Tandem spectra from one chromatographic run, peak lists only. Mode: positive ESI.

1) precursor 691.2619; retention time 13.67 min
* 287.110=53
* 329.174=51
* 345.140=54
* 464.679=61
* 531.123=218
* 532.143=54
* 549.134=93
* 550.381=50
* 561.183=51
* 579.150=50
* 656.245=94
* 673.265=398
* 673.337=145
* 674.279=186
* 691.269=999

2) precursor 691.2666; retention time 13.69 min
* 83.090=33
* 207.082=39
* 247.096=33
* 255.095=44
* 269.120=39
* 287.129=41
* 329.175=25
* 342.110=24
* 365.139=33
* 368.411=34
* 490.264=26
* 516.741=29
* 531.121=183
* 549.127=69
* 550.132=33
* 552.131=28
* 579.146=33
* 640.995=34
* 655.255=54
* 656.259=32
* 656.313=28
* 662.953=29
* 673.266=237
* 674.265=141
* 675.256=44
* 691.273=999

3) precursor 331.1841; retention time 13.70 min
* 69.069=49
* 123.120=42
* 133.067=51
* 177.054=41
* 189.053=50
* 229.084=57
* 268.073=381
* 269.078=235
* 270.071=47
* 296.067=811
* 297.072=677
* 298.070=58
* 314.078=497
* 315.084=261
* 316.086=70
* 329.102=999

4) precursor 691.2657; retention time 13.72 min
* 135.119=29
* 329.172=29
* 345.087=42
* 475.136=26
* 528.133=24
* 531.125=199
* 532.129=73
* 533.142=37
* 549.126=75
* 549.200=46
* 550.131=53
* 561.121=36
* 579.131=24
* 655.242=95
* 655.462=34
* 656.260=33
* 673.274=225
* 673.562=22
* 674.263=123
* 675.276=43
* 691.275=999

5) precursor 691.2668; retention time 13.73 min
* 165.052=78
* 207.071=65
* 285.173=69
* 329.174=106
* 347.265=80
* 530.143=83
* 531.135=457
* 532.153=158
* 547.220=74
* 549.144=278
* 550.144=98
* 553.418=64
* 573.161=89
* 579.145=67
* 655.271=216
* 656.250=104
* 673.262=999
* 674.269=441
* 674.556=69
* 675.244=72

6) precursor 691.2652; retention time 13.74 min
* 259.202=79
* 287.143=145
* 311.151=95
* 329.169=108
* 475.182=129
* 531.115=471
* 531.270=79
* 532.122=103
* 532.197=106
* 543.189=82
* 549.144=276
* 562.172=90
* 655.256=255
* 656.271=97
* 673.266=999
* 674.279=398
* 675.261=132

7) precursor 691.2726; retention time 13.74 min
* 147.120=35
* 305.137=33
* 329.187=46
* 387.213=33
* 475.147=34
* 489.165=35
* 531.125=166
* 545.122=47
* 549.144=122
* 550.134=56
* 550.253=44
* 592.278=39
* 655.262=106
* 656.258=49
* 656.317=33
* 673.262=441
* 673.399=73
* 674.277=152
* 674.449=47
* 675.298=45
* 691.271=999

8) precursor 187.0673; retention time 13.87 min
* 91.053=61
* 105.066=46
* 115.054=85
* 127.056=51
* 128.062=999
* 129.067=120
* 141.070=128
* 143.085=193
* 145.102=68
* 155.058=103
* 156.070=41
* 169.089=51

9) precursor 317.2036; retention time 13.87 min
* 69.067=144
* 71.085=77
* 83.085=58
* 117.069=101
* 128.062=124
* 129.075=68
* 131.085=90
* 142.073=42
* 143.085=999
* 144.089=99
* 145.097=144
* 146.104=49
* 157.101=213
* 158.102=48
* 169.066=179
* 173.061=67
* 175.081=90
* 187.077=417
* 188.077=106
* 189.102=64
* 201.089=106
* 215.107=116

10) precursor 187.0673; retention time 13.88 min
* 103.058=87
* 105.065=55
* 115.054=75
* 127.060=48
* 128.063=999
* 129.067=199
* 141.068=178
* 143.086=203
* 145.069=55
* 155.062=70
* 169.071=87

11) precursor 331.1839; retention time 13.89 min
* 67.054=155
* 69.069=50
* 81.070=41
* 95.089=40
* 107.085=105
* 109.102=999
* 110.104=109
* 121.103=44
* 143.085=69
* 159.082=42
* 171.078=41
* 187.074=65
* 189.088=92
* 191.065=41
* 201.086=44
* 205.087=199
* 231.100=68
* 239.107=56
* 287.165=54
* 296.070=68
* 297.072=122
* 313.175=68
* 315.081=49
* 329.101=165

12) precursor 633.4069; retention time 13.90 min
* 143.085=54
* 175.076=122
* 187.076=999
* 188.078=154
* 189.090=167
* 201.091=101
* 203.106=82
* 205.087=59
* 215.104=44
* 243.135=139
* 281.189=150
* 299.201=473
* 300.202=107
* 317.212=82

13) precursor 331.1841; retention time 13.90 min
* 67.053=132
* 81.069=102
* 109.102=999
* 110.104=108
* 121.099=41
* 143.087=50
* 175.075=46
* 187.074=57
* 205.087=124
* 229.086=44
* 231.109=43
* 296.071=67
* 329.104=54

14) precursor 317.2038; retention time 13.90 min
* 69.070=65
* 71.086=110
* 128.062=122
* 129.069=109
* 131.085=93
* 143.085=999
* 144.092=136
* 145.101=54
* 157.101=118
* 169.065=122
* 171.115=43
* 173.059=43
* 175.078=90
* 187.075=460
* 188.079=64
* 189.093=79
* 201.090=109
* 215.105=76

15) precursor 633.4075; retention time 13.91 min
* 143.085=79
* 175.076=168
* 187.076=999
* 188.079=136
* 189.091=126
* 201.091=109
* 203.106=66
* 205.093=44
* 215.110=46
* 243.141=115
* 281.188=143
* 282.190=42
* 299.200=536
* 300.206=131
* 317.216=64

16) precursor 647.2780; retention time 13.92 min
* 187.074=60
* 243.133=14
* 287.139=19
* 299.194=41
* 317.214=19
* 334.237=35
* 441.118=14
* 505.149=247
* 506.148=122
* 519.165=56
* 519.255=19
* 535.156=35
* 547.214=15
* 618.648=14
* 629.275=151
* 630.276=90
* 631.368=13
* 645.207=16
* 647.284=999

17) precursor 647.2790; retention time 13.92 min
* 165.056=12
* 187.077=30
* 257.130=12
* 299.203=35
* 317.209=20
* 334.236=29
* 505.151=261
* 506.146=89
* 507.156=20
* 508.224=16
* 515.264=11
* 519.157=39
* 520.166=14
* 535.144=35
* 561.221=12
* 562.279=11
* 573.246=11
* 629.274=145
* 629.443=13
* 630.266=75
* 631.269=16
* 647.284=999

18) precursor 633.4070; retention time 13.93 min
* 143.087=71
* 175.076=130
* 187.075=999
* 188.081=118
* 189.093=124
* 201.090=86
* 203.104=63
* 243.140=128
* 281.187=108
* 299.200=490
* 300.208=107
* 317.211=70

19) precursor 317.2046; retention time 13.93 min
* 71.085=201
* 128.065=106
* 129.070=82
* 131.086=59
* 143.086=999
* 144.090=154
* 145.102=53
* 157.102=178
* 169.063=130
* 171.115=52
* 173.061=74
* 175.076=103
* 187.075=430
* 188.078=76
* 189.090=77
* 201.087=130
* 205.083=51
* 215.106=57

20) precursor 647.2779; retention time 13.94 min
* 187.078=23
* 299.205=16
* 505.151=259
* 506.156=105
* 507.152=16
* 517.142=18
* 519.169=25
* 520.171=11
* 535.162=42
* 561.206=17
* 573.226=14
* 629.272=132
* 630.264=57
* 631.265=27
* 645.281=12
* 647.287=999

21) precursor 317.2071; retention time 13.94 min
* 69.069=82
* 71.085=186
* 117.070=46
* 128.062=102
* 129.069=96
* 131.090=42
* 143.086=999
* 144.091=127
* 145.100=61
* 157.102=154
* 169.065=97
* 173.059=88
* 175.075=151
* 183.078=46
* 187.076=371
* 188.078=78
* 189.090=57
* 201.093=69
* 215.104=49
* 229.128=43

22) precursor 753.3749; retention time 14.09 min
* 109.120=62
* 207.063=168
* 207.094=186
* 221.081=64
* 241.113=58
* 255.108=176
* 273.112=444
* 274.115=125
* 291.122=116
* 311.161=285
* 329.175=999
* 329.278=54
* 330.176=256
* 333.129=151
* 333.179=85
* 347.186=528
* 348.192=140
* 348.250=61
* 371.189=146
* 389.194=528
* 390.190=126
* 446.714=64
* 536.299=60
* 550.333=55
* 657.401=61
* 664.375=57
* 675.352=55
* 735.378=68

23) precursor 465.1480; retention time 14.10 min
* 60.045=53
* 70.077=63
* 177.049=121
* 195.069=45
* 298.192=44
* 326.074=84
* 341.101=999
* 341.288=65
* 342.109=134
* 343.150=46
* 465.151=641

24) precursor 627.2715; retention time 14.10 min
* 190.155=683
* 215.165=999

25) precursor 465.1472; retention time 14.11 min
* 173.094=47
* 265.169=57
* 287.039=44
* 326.088=48
* 332.054=43
* 341.099=999
* 342.104=262
* 343.108=102
* 450.123=54

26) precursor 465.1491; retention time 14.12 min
* 83.083=52
* 177.049=44
* 177.076=47
* 283.160=40
* 326.088=87
* 341.103=999
* 342.105=184
* 343.127=66
* 465.154=587

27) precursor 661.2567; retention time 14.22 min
* 69.069=40
* 109.101=68
* 329.168=54
* 477.111=65
* 492.210=40
* 501.116=175
* 501.183=110
* 502.117=110
* 515.135=68
* 519.127=113
* 520.129=53
* 531.171=40
* 533.133=54
* 551.166=48
* 625.241=179
* 643.251=451
* 644.262=110
* 661.262=999

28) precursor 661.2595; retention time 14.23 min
* 135.113=19
* 177.134=17
* 291.122=21
* 311.155=23
* 457.084=28
* 501.124=186
* 502.118=89
* 503.122=31
* 515.105=29
* 519.127=105
* 520.137=37
* 531.172=29
* 533.178=20
* 549.119=34
* 549.207=20
* 572.436=19
* 599.187=21
* 625.242=131
* 626.248=54
* 643.255=395
* 644.260=147
* 645.253=37
* 645.400=19
* 646.407=17
* 661.264=999

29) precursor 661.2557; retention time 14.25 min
* 501.117=180
* 502.133=61
* 503.131=17
* 515.139=17
* 519.130=76
* 520.137=30
* 521.132=19
* 531.135=25
* 549.154=16
* 625.248=91
* 626.243=60
* 643.252=322
* 644.258=128
* 645.252=32
* 661.263=999

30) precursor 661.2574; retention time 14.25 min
* 135.044=14
* 457.092=15
* 501.118=194
* 502.120=51
* 515.120=18
* 515.168=15
* 519.132=104
* 520.136=19
* 531.115=16
* 549.130=15
* 625.248=103
* 626.255=27
* 643.252=331
* 644.260=134
* 645.269=25
* 659.229=15
* 661.264=999

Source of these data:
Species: Eremophila subteretifolia
Mass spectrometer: micrOTOF-Q II
Study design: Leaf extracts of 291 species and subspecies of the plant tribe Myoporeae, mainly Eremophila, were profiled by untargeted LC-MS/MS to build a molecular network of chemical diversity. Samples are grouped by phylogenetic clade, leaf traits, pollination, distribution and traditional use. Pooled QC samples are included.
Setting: southwestern temperate
Material: leaf extract
Phylogenetic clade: h14
Study: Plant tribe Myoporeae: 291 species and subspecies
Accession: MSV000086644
